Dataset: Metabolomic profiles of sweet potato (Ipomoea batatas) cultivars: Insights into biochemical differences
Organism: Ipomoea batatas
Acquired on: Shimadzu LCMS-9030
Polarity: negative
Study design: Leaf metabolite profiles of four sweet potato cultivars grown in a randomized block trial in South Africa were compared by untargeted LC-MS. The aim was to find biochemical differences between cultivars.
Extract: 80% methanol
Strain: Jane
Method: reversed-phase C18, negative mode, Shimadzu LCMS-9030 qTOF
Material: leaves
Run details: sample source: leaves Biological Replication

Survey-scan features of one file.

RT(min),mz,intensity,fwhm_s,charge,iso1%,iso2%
7.66,481.9211,1.4e3,1,-,-,-
7.66,635.1930,1.0e3,12,-,-,-
7.67,473.3073,1.1e3,5,-,-,-
7.67,599.3117,1.2e3,7,-,-,-
7.68,482.4083,1.6e3,1,-,-,-
7.68,665.2909,1.2e3,6,-,-,-
7.68,482.0637,1.4e3,2,-,-,-
7.68,639.2636,9.5e2,3,-,-,-
7.68,481.4903,1.7e3,1,-,-,-
7.69,649.2890,3.7e3,5,1,38,-
7.69,327.1830,1.5e3,4,-,-,-
7.69,481.7933,1.3e3,2,-,-,-
7.69,445.3597,3.5e3,2,-,-,-
7.69,403.2863,9.4e2,3,-,-,-
7.70,659.2615,2.8e3,29,-,-,-
7.70,481.9437,1.2e3,3,-,-,-
7.70,555.4014,1.2e3,2,-,-,-
7.70,615.2933,2.3e3,4,1,37,-
7.70,457.3728,1.2e3,12,1,39,-
7.70,582.4485,1.3e3,3,-,-,-
7.71,535.3859,2.0e3,10,1,47,-
7.71,483.3947,1.5e3,1,-,-,-
7.71,660.2648,1.1e3,16,-,-,-
7.71,709.4827,1.0e3,20,-,-,-
7.72,447.3772,2.2e3,1,-,-,-
7.72,623.2535,2.7e3,3,1,38,-
7.73,549.3113,3.0e3,10,1,24,-
7.73,582.4374,1.2e3,2,-,-,-
7.73,581.4288,1.9e3,6,-,-,-
7.73,951.5010,1.6e3,5,1,63,-
7.74,547.4395,2.7e3,1,-,-,-
7.74,929.5170,1.3e3,3,-,-,-
7.74,445.3868,9.4e2,4,-,-,-
7.74,953.5152,1.8e3,5,-,-,-
7.74,299.2595,1.2e3,5,-,-,-
7.75,447.6381,2.7e3,3,-,-,-
7.75,337.2059,2.2e3,4,1,25,-
7.75,445.3381,1.8e3,3,-,-,-
7.75,567.2120,1.5e3,17,-,-,-
7.75,481.3622,1.4e3,9,-,-,-
7.75,582.1448,2.0e3,1,-,-,-
7.75,881.4972,1.1e3,8,1,67,-
7.75,996.5689,9.9e2,7,-,-,-
7.76,421.3568,3.4e3,1,-,-,-
7.76,280.1408,1.2e3,3,-,-,-
7.76,602.1891,9.8e2,4,-,-,-
7.76,416.2580,1.4e3,11,-,-,-
7.76,883.5119,2.8e3,5,1,62,-
7.76,449.6027,2.5e3,2,-,-,-
7.76,445.3743,2.4e3,3,-,-,-
7.76,647.2310,1.8e3,10,1,52,-
7.76,445.6279,1.5e3,2,-,-,-
7.76,421.3384,1.5e3,4,-,-,-
7.76,450.5902,1.1e3,13,-,-,-
7.77,448.8870,2.6e3,19,2,53,-
7.77,546.2334,1.6e3,13,-,-,-
7.77,483.3776,1.1e3,3,-,-,-
7.77,445.5391,1.6e3,1,-,-,-
7.77,445.4037,1.3e3,2,-,-,-
7.77,445.3224,1.3e3,2,-,-,-
7.77,449.7574,9.9e2,3,-,-,-
7.78,448.6660,3.8e3,11,2,61,-
7.78,449.0886,2.7e3,20,-,-,-
7.78,450.5392,1.1e3,11,-,-,-
7.78,857.4970,1.6e3,7,1,45,-
7.78,954.5171,1.1e3,4,-,-,-
7.78,547.4049,1.1e3,5,-,-,-
7.78,447.0348,1.0e3,2,-,-,-
7.78,895.6777,2.6e3,1,-,-,-
7.78,547.4226,1.9e3,3,-,-,-
7.78,446.2075,1.1e3,2,-,-,-
7.78,449.4568,1.1e3,11,-,-,-
7.78,445.1715,1.0e3,2,-,-,-
7.78,894.4939,9.6e2,14,-,-,-
7.79,995.5655,1.8e3,7,-,-,-
7.79,917.6495,1.4e3,3,-,-,-
7.79,450.6169,1.0e3,13,-,-,-
7.79,449.5438,1.7e3,13,-,-,-
7.79,563.1722,1.7e3,13,-,-,-
7.79,450.5200,1.5e3,2,-,-,-
7.79,547.4575,1.3e3,7,-,-,-
7.79,450.6704,9.5e2,17,-,-,-
7.79,449.5979,2.7e3,11,2,64,-
7.79,445.1565,1.6e3,2,-,-,-
7.79,444.2180,1.4e3,2,-,-,-
7.79,445.4448,1.3e3,3,-,-,-
7.79,449.8616,1.2e3,4,3,77,-
7.79,445.8190,1.1e3,2,-,-,-
7.79,421.5832,1.1e3,2,-,-,-
7.79,964.3886,1.1e3,11,-,-,-
7.80,280.2365,3.3e3,11,1,20,-
7.80,601.1865,2.2e3,17,1,44,-
7.80,448.4436,2.1e3,6,-,-,-
7.80,695.3218,1.7e3,16,-,-,-
7.80,449.7784,1.3e3,10,-,-,-
7.80,548.4143,1.1e3,2,-,-,-
7.80,447.6387,2.3e3,3,-,-,-
7.80,450.1381,1.6e3,19,-,-,-
7.80,447.0636,1.5e3,2,-,-,-
7.80,450.0044,1.3e3,11,-,-,-
7.80,421.3317,1.3e3,4,-,-,-
7.80,445.1420,1.1e3,5,-,-,-
7.80,445.7126,1.1e3,5,-,-,-
7.81,449.1196,3.2e3,12,-,-,-
7.81,421.3585,2.4e3,5,-,-,-
7.81,546.1814,2.4e3,7,-,-,-
7.81,653.3030,2.0e3,8,1,38,-
7.81,445.5330,1.5e3,2,-,-,-
7.81,421.8827,1.2e3,3,-,-,-
7.81,449.4882,1.1e3,10,-,-,-
7.81,507.2096,1.1e3,10,-,-,-
7.81,450.5648,1.0e3,13,-,-,-
7.81,449.0555,3.4e3,11,-,-,-
7.81,505.2107,2.3e3,26,-,-,-
7.81,449.1935,2.3e3,20,-,-,-
7.81,578.2189,1.9e3,10,-,-,-
7.81,564.1726,1.1e3,4,-,-,-
7.81,449.7427,2.6e3,1,-,-,-
7.81,546.1769,2.6e3,11,-,-,-
7.81,594.3969,1.9e3,4,-,-,-
7.81,584.2311,1.4e3,19,-,-,-
7.81,375.1351,1.1e3,6,-,-,-
7.81,449.9344,9.8e2,12,-,-,-
7.82,587.1707,2.1e3,16,-,-,-
7.82,445.3586,1.8e3,1,-,-,-
7.82,569.1542,1.6e3,10,-,-,-
7.82,548.0994,1.5e3,3,-,-,-
7.82,449.7574,1.4e3,2,-,-,-
7.82,255.2329,9.5e2,6,-,-,-
7.82,355.1584,2.8e3,6,-,-,-
7.82,421.8526,1.4e3,2,-,-,-
7.82,610.0920,1.2e3,11,-,-,-
7.82,421.9408,1.2e3,8,-,-,-
7.82,917.6675,1.2e3,5,-,-,-
7.82,480.3012,1.1e3,15,-,-,-
7.82,786.4170,9.9e2,7,-,-,-
7.82,421.4305,9.8e2,5,-,-,-
7.82,445.6618,9.7e2,3,-,-,-
7.83,374.1328,3.7e3,6,-,-,-
7.83,588.1793,2.4e3,20,-,-,-
7.83,449.2242,2.2e3,21,-,-,-
7.83,448.9626,1.9e3,13,-,-,-
7.83,449.5663,1.9e3,13,-,-,-
7.83,384.1611,1.5e3,9,1,38,-
7.83,421.4716,1.4e3,2,-,-,-
7.83,564.1624,1.3e3,3,-,-,-
7.83,376.1308,1.3e3,6,-,-,-
7.83,572.1182,1.3e3,8,-,-,-
7.83,445.4874,1.5e3,3,-,-,-
7.83,450.1710,1.1e3,14,-,-,-
7.83,445.0853,9.9e2,3,-,-,-
7.83,978.4360,2.2e3,9,1,64,-
7.83,449.7150,2.1e3,11,2,36,-
7.83,421.5201,1.1e3,2,-,-,-
7.83,616.1689,1.0e3,7,-,-,-
7.83,445.1942,9.7e2,2,-,-,-
7.84,448.8226,3.3e3,13,1,37,-
7.84,449.6904,2.3e3,13,-,-,-
7.84,448.9910,2.2e3,12,-,-,-
7.84,519.1675,1.8e3,9,-,-,-
7.84,985.4827,1.8e3,11,-,-,-
7.84,448.9381,1.8e3,7,-,-,-
7.84,451.2564,1.7e3,9,-,-,-
7.84,445.3273,1.5e3,2,-,-,-
7.84,608.0946,1.2e3,12,-,-,-
7.84,421.5025,1.2e3,3,-,-,-
7.84,595.1836,1.1e3,13,-,-,-
7.84,920.5045,1.0e3,13,-,-,-
7.84,356.1610,9.9e2,5,-,-,-
7.84,521.3031,9.4e2,2,-,-,-
7.84,449.7468,2.3e3,1,-,-,-
7.84,445.0240,1.4e3,1,-,-,-
7.84,521.2818,1.2e3,4,-,-,-
7.85,448.7656,3.8e3,20,-,-,-
7.85,447.6201,3.8e3,13,-,-,-
7.85,445.8953,1.5e3,3,-,-,-
7.85,445.4152,1.4e3,1,-,-,-
7.85,963.3821,1.4e3,13,-,-,-
7.85,422.1421,1.2e3,3,-,-,-
7.85,448.8562,3.3e3,12,-,-,-
7.85,449.6309,2.6e3,15,-,-,-
7.85,615.1660,2.3e3,9,-,-,-
7.85,445.3447,1.5e3,1,2,59,-
7.85,542.1351,1.3e3,17,-,-,-
7.85,893.4892,2.7e3,15,-,-,-
7.85,421.7085,2.2e3,2,-,-,-
7.85,448.9145,1.9e3,16,-,-,-
7.85,450.0355,1.7e3,11,3,44,-
7.86,919.5008,3.8e3,13,-,-,-
7.86,421.8353,3.0e3,1,-,-,-
7.86,550.1827,2.4e3,12,-,-,-
7.86,421.8748,2.4e3,2,-,-,-
7.86,421.6100,1.7e3,5,-,-,-
7.86,447.0240,1.0e3,2,-,-,-
7.86,450.6436,1.0e3,20,-,-,-
7.86,444.9886,9.4e2,1,-,-,-
7.86,991.4096,1.6e3,7,1,50,-
7.86,509.2890,1.3e3,9,-,-,-
7.86,551.1789,1.3e3,12,-,-,-
7.86,421.8076,1.2e3,3,-,-,-
7.86,451.0201,1.1e3,12,-,-,-
7.86,423.4626,1.0e3,2,-,-,-
7.87,449.6617,2.7e3,14,-,-,-
7.87,421.7349,2.4e3,1,-,-,-
7.87,448.4681,1.9e3,11,-,-,-
7.87,449.8042,1.1e3,19,-,-,-
7.87,445.1107,1.0e3,3,-,-,-
7.87,448.6454,3.7e3,20,2,64,-
7.87,540.1365,3.3e3,10,1,43,-
7.87,564.1686,1.4e3,4,-,-,-
7.87,450.4700,1.2e3,11,-,-,-
7.87,446.0438,1.0e3,1,-,-,-
7.87,448.4869,2.3e3,13,-,-,-
7.87,445.4533,1.2e3,1,-,-,-
7.87,422.8498,1.1e3,2,-,-,-
7.88,422.3347,2.4e3,2,-,-,-
7.88,421.6692,2.2e3,1,-,-,-
7.88,449.5170,1.7e3,19,-,-,-
7.88,952.4213,1.6e3,7,1,67,-
7.88,445.6186,1.4e3,3,-,-,-
7.88,445.4621,1.1e3,2,-,-,-
7.88,444.3143,1.0e3,2,-,-,-
7.88,421.1736,9.6e2,4,-,-,-
7.89,422.8944,1.1e3,1,-,-,-
7.89,445.1678,1.0e3,3,-,-,-
7.89,519.2143,2.4e3,24,-,-,-
7.89,421.9692,2.4e3,2,-,-,-
7.89,447.1484,2.1e3,1,-,-,-
7.89,422.1764,1.7e3,6,-,-,-
7.89,421.7582,1.6e3,1,-,-,-
7.89,450.0684,1.6e3,12,-,-,-
7.89,445.6675,1.3e3,3,-,-,-
7.90,421.5383,1.6e3,4,-,-,-
7.90,445.3851,1.4e3,1,-,-,-
7.90,447.0219,9.8e2,3,-,-,-
7.90,421.6774,2.2e3,1,3,59,-
7.90,422.0462,1.9e3,2,-,-,-
7.90,421.8821,1.8e3,1,-,-,-
7.90,895.6760,1.5e3,1,-,-,-
7.90,869.6484,1.4e3,3,-,-,-
7.90,521.2891,1.2e3,2,-,-,-
7.90,184.9809,1.2e3,7,-,-,-
7.90,253.2173,1.1e3,17,-,-,-
7.90,445.3637,1.5e3,3,-,-,-
7.91,447.6380,3.3e3,13,-,-,-
7.91,421.7152,1.3e3,3,-,-,-
7.91,421.8496,2.7e3,2,-,-,-
7.91,421.7293,1.2e3,5,-,-,-
7.91,959.4671,1.2e3,20,-,-,-
7.92,421.5625,2.0e3,6,-,-,-
7.92,421.6858,1.3e3,4,-,-,-
7.92,421.4290,1.0e3,4,-,-,-
7.93,421.8340,2.4e3,1,-,-,-
7.93,422.4145,1.6e3,1,-,-,-
7.93,449.3684,1.4e3,14,-,-,-
7.93,421.9366,1.6e3,3,-,-,-
7.94,447.1836,2.9e3,2,-,-,-
7.94,421.7068,1.9e3,2,-,-,-
7.94,421.8754,1.3e3,1,-,-,-
7.94,961.6052,1.0e3,7,-,-,-
7.94,280.1668,3.7e3,2,-,-,-
7.95,280.1708,3.7e3,2,-,-,-
7.95,421.5949,1.8e3,4,-,-,-
7.95,422.0891,9.6e2,5,-,-,-
7.95,447.1717,3.3e3,2,-,-,-
7.95,422.1378,1.3e3,2,-,-,-
7.95,421.6254,1.6e3,2,-,-,-
7.96,620.2612,3.6e3,5,-,-,-
7.96,960.6012,2.5e3,6,-,-,-
7.97,421.4443,1.4e3,12,-,-,-
7.97,400.1478,1.3e3,3,-,-,-
7.97,421.5197,1.1e3,2,-,-,-
7.97,421.7125,9.8e2,1,-,-,-
7.97,421.4661,9.5e2,1,2,85,-
7.97,410.1775,1.1e3,3,-,-,-
7.98,381.1744,1.6e3,6,-,-,-
7.98,421.7564,1.9e3,1,-,-,-
7.98,422.3385,1.7e3,2,-,-,-
7.99,280.1516,1.3e3,2,-,-,-
7.99,649.2697,1.1e3,4,-,-,-
7.99,651.2160,1.4e3,13,-,-,-
7.99,449.3947,1.4e3,7,-,-,-
7.99,621.2643,1.0e3,4,-,-,-
8.00,311.1691,1.5e3,10,-,-,-
8.00,421.8361,1.5e3,3,-,-,-
8.00,422.3481,3.8e3,1,-,-,-
8.00,449.7471,1.7e3,2,-,-,-
8.00,576.1788,1.2e3,22,-,-,-
8.00,265.1483,1.1e3,10,-,-,-
8.00,421.5883,2.0e3,1,-,-,-
8.00,546.1740,1.6e3,7,-,-,-
8.00,589.1821,1.1e3,20,-,-,-
8.01,489.2791,1.3e3,3,-,-,-
8.01,532.2297,1.1e3,10,-,-,-
8.01,506.2144,1.4e3,16,-,-,-
8.01,136.8914,1.2e3,13,-,-,-
8.01,895.6827,1.1e3,2,-,-,-
8.02,341.1996,2.3e3,10,-,-,-
8.02,448.1454,2.2e3,9,-,-,-
8.02,421.5941,2.0e3,7,-,-,-
8.02,883.5123,1.6e3,4,1,47,-
8.02,964.3884,1.1e3,2,-,-,-
8.02,449.7574,9.4e2,3,-,-,-
8.02,421.7462,2.6e3,3,-,-,-
8.02,421.9527,2.5e3,5,-,-,-
8.02,422.7056,2.0e3,6,-,-,-
8.02,422.1964,1.8e3,3,-,-,-
8.02,449.3510,1.5e3,3,-,-,-
8.02,381.2326,1.5e3,10,-,-,-
8.02,423.3490,1.2e3,3,-,-,-
8.02,964.4062,1.1e3,2,-,-,-
8.02,184.9844,1.1e3,2,-,-,-
8.02,423.5994,1.5e3,5,-,-,-
8.02,423.5712,1.2e3,7,-,-,-
8.03,447.6208,2.9e3,6,-,-,-
8.03,280.1731,2.8e3,3,-,-,-
8.03,422.3881,2.5e3,8,-,-,-
8.03,422.8231,1.2e3,8,-,-,-
8.03,448.4409,2.6e3,4,-,-,-
8.03,447.1940,2.6e3,3,-,-,-
8.03,504.1597,2.1e3,10,-,-,-
8.03,422.7608,2.0e3,7,3,63,-
8.03,422.0292,1.9e3,1,-,-,-
8.03,872.5057,1.5e3,5,-,-,-
8.03,421.6097,1.4e3,7,-,-,-
8.03,423.0189,1.3e3,9,2,67,-
8.03,184.9784,1.2e3,2,-,-,-
8.03,450.5003,1.1e3,4,-,-,-
8.04,422.8961,1.7e3,3,-,-,-
8.04,949.5673,1.2e3,13,-,-,-
8.04,423.1499,1.1e3,6,2,72,-
8.04,423.1204,1.1e3,9,-,-,-
8.04,423.4976,9.9e2,6,-,-,-
8.04,421.8579,2.8e3,3,-,-,-
8.04,421.5019,2.2e3,3,-,-,-
8.04,421.6404,2.2e3,4,-,-,-
8.04,421.7716,2.2e3,2,-,-,-
8.04,422.5886,1.7e3,8,2,74,-
8.04,422.6808,2.1e3,7,-,-,-
8.04,422.5354,2.0e3,9,-,-,-
8.04,421.6250,1.4e3,6,-,-,-
8.05,447.7766,2.6e3,3,-,-,-
8.05,422.0014,2.2e3,5,-,-,-
8.05,422.6083,2.1e3,6,-,-,-
8.05,421.7909,2.0e3,7,-,-,-
8.05,422.8751,1.5e3,3,-,-,-
8.05,422.9534,1.5e3,8,-,-,-
8.05,303.2003,1.2e3,8,-,-,-
8.05,421.5378,3.1e3,7,-,-,-
8.05,422.1780,2.0e3,9,-,-,-
8.05,422.6325,1.9e3,9,-,-,-
8.05,551.1739,1.0e3,6,-,-,-
8.05,422.4604,2.2e3,9,3,72,-
8.05,422.1473,2.2e3,6,3,89,-
8.05,866.4674,2.1e3,11,-,-,-
8.05,422.7324,2.0e3,8,3,56,-
8.05,422.4131,1.4e3,8,-,-,-
8.05,422.9241,1.1e3,8,-,-,-
8.06,421.6711,2.7e3,7,-,-,-
8.06,421.5655,2.4e3,5,-,-,-
8.06,422.5628,2.3e3,9,-,-,-
8.06,421.8818,2.0e3,5,-,-,-
8.06,422.9866,1.2e3,8,-,-,-
8.06,447.5668,2.2e3,3,-,-,-
8.06,421.4744,1.8e3,2,-,-,-
8.06,447.4788,1.5e3,2,-,-,-
8.06,422.1204,1.4e3,4,-,-,-
8.06,423.0483,1.3e3,6,-,-,-
8.07,447.4962,3.6e3,3,2,51,-
8.07,422.0524,2.6e3,8,-,-,-
8.07,422.5110,1.6e3,7,3,74,-
8.07,423.4644,1.2e3,7,-,-,-
8.07,562.1643,1.5e3,12,-,-,-
8.07,447.1144,1.2e3,2,-,-,-
8.08,520.1591,1.1e3,8,-,-,-
8.08,422.6583,2.1e3,7,-,-,-
8.08,449.5866,1.1e3,2,-,-,-
8.09,422.3629,3.2e3,10,-,-,-
8.09,421.7513,2.8e3,4,-,-,-
8.09,491.2547,1.1e3,3,-,-,-
8.09,482.2240,1.1e3,5,-,-,-
8.09,409.3122,1.3e3,6,-,-,-
8.09,655.3087,1.1e3,6,-,-,-
8.10,489.2555,3.4e3,4,1,51,-
8.10,421.9815,1.1e3,2,-,-,-
8.10,421.4141,1.1e3,2,-,-,-
8.10,448.0534,1.0e3,4,-,-,-
8.10,557.2122,2.6e3,19,-,-,-
8.10,575.1713,1.2e3,12,-,-,-
8.10,448.0205,1.2e3,2,-,-,-
8.10,423.6245,1.0e3,3,-,-,-
8.10,447.8527,2.0e3,2,-,-,-
8.10,421.3503,1.6e3,1,-,-,-
8.10,422.1407,1.4e3,1,-,-,-
8.10,449.6010,1.2e3,2,-,-,-
8.11,481.2230,3.2e3,6,-,-,-
8.11,421.9696,1.6e3,2,-,-,-
8.11,421.8363,1.4e3,3,-,-,-
8.11,448.0855,1.2e3,2,-,-,-
8.11,558.2154,9.5e2,4,-,-,-
